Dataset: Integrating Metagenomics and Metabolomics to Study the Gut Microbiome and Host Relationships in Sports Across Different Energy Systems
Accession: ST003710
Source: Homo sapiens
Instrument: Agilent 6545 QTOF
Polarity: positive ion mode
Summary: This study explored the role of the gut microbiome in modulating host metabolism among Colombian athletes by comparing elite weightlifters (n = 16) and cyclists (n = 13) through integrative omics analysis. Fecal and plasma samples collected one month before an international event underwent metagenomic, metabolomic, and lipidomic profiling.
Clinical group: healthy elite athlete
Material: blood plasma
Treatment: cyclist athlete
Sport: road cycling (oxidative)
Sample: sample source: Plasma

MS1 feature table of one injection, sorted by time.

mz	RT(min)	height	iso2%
87.936	17.95	5.0e3	-
86.941	17.95	2.7e3	-
764.606	17.95	2.4e3	-
1008.427	17.95	2.1e3	-
719.578	17.95	1.9e3	-
250.863	17.97	6.8e3	-
84.946	17.97	5.7e3	-
888.516	17.97	5.4e3	-
252.858	17.97	4.7e3	-
118.967	17.97	4.2e3	-
715.573	17.97	2.6e3	-
750.545	17.97	2.4e3	-
720.591	17.97	2.3e3	-
75.962	17.97	2.3e3	-
192.858	17.97	2.3e3	-
324.792	17.97	2.1e3	-
585.375	17.97	2.0e3	-
962.424	17.97	1.9e3	-
526.329	17.97	1.7e3	-
798.564	17.98	3.9e3	-
148.868	17.98	2.7e3	-
326.788	17.98	2.5e3	-
1034.429	17.98	2.4e3	-
717.590	17.98	2.3e3	-
812.034	17.98	2.1e3	-
74.938	18.00	3.4e3	-
149.875	18.00	3.3e3	-
114.956	18.00	2.4e3	-
575.505	18.00	2.1e3	-
91.940	18.00	2.0e3	-
149.059	18.00	1.5e3	-
813.042	18.02	2.9e3	-
506.361	18.02	2.7e3	-
117.091	18.02	2.6e3	-
840.487	18.02	2.3e3	-
79.939	18.02	2.0e3	-
361.168	18.02	2.0e3	-
135.117	18.02	1.8e3	-
905.517	18.02	1.6e3	-
98.982	18.03	5.6e3	-
801.546	18.03	2.7e3	-
504.345	18.03	2.6e3	-
866.498	18.03	2.5e3	92
100.967	18.03	2.4e3	-
599.504	18.03	2.2e3	-
100.976	18.03	2.2e3	-
922.461	18.03	2.0e3	-
706.582	18.03	1.9e3	-
814.571	18.03	1.9e3	-
898.470	18.03	1.6e3	-
593.443	18.05	7.4e3	-
864.490	18.05	4.4e3	-
337.167	18.05	3.3e3	-
485.358	18.05	2.1e3	-
479.334	18.07	3.4e3	-
121.064	18.07	2.5e3	-
715.581	18.07	2.0e3	-
629.378	18.07	1.9e3	-
103.955	18.07	1.7e3	-
662.533	18.07	1.6e3	-
115.964	18.08	2.8e3	-
841.491	18.08	1.9e3	-
901.487	18.08	1.5e3	-
820.585	18.08	1.5e3	-
814.052	18.08	1.4e3	-
865.495	18.10	3.1e3	-
859.499	18.10	2.4e3	-
406.330	18.10	2.0e3	-
585.375	18.10	1.5e3	-
221.138	18.10	1.3e3	-
502.331	18.12	3.6e3	-
68.982	18.12	2.9e3	-
93.956	18.12	2.8e3	-
661.529	18.12	2.5e3	-
850.545	18.12	2.0e3	-
114.948	18.12	1.8e3	-
603.536	18.12	1.8e3	-
76.933	18.12	1.8e3	-
216.912	18.12	1.6e3	-
877.486	18.12	1.4e3	-
748.550	18.12	1.2e3	-
109.101	18.13	2.5e3	-
572.432	18.13	1.5e3	-
121.028	18.13	1.5e3	-
121.073	18.13	1.4e3	-
879.489	18.13	1.3e3	-
150.027	18.13	1.2e3	-
224.128	18.15	4.0e3	-
772.632	18.15	2.5e3	-
866.504	18.15	2.3e3	-
215.888	18.15	2.2e3	-
121.101	18.15	1.5e3	-
852.481	18.15	1.4e3	-
96.938	18.17	3.1e3	-
887.526	18.17	1.5e3	-
874.466	18.17	1.4e3	-
890.503	18.17	1.2e3	-
279.233	18.17	1.1e3	-
75.936	18.18	2.0e3	-
850.466	18.18	1.4e3	-
